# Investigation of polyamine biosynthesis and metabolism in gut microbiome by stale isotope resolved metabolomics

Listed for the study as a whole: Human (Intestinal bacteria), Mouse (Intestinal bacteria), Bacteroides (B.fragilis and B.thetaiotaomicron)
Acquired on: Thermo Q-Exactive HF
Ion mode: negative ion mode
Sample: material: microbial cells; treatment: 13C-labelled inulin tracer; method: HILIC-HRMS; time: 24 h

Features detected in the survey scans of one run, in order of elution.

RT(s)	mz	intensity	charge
284	130.0848	3.6e6	-
284	91.0197	3.0e6	1
284	115.0740	1.5e6	-
286	92.9990	3.1e6	-
286	101.0584	2.1e6	-
286	115.0740	1.5e6	-
286	165.0724	6.5e5	-
286	74.9885	4.7e5	-
286	75.0065	4.2e5	-
288	65.0124	3.3e6	-
288	167.9944	1.9e6	-
289	68.9936	2.3e6	1
289	115.0740	1.6e6	-
289	175.9997	1.4e6	-
289	92.9990	1.3e6	-
289	59.0118	9.9e5	-
289	143.1052	5.8e5	-
290	166.9838	4.6e5	-
290	61.9862	8.8e6	-
291	61.9862	7.5e6	-
291	93.0322	7.3e5	-
291	116.0692	5.6e5	-
293	111.0175	1.6e6	-
293	101.0584	2.8e6	-
293	175.9996	1.6e6	-
293	94.9782	1.3e6	-
293	243.0596	1.2e6	-
293	59.0118	8.6e5	-
293	75.0065	8.4e5	-
293	93.0322	8.0e5	-
293	306.0551	7.7e5	-
293	116.9261	3.6e5	-
294	128.0328	2.2e6	-
295	65.0124	3.6e6	-
295	91.0197	3.5e6	-
295	101.0584	2.5e6	-
295	68.9936	2.3e6	-
295	115.0740	1.6e6	-
295	111.0176	1.5e6	1
295	59.0118	9.5e5	-
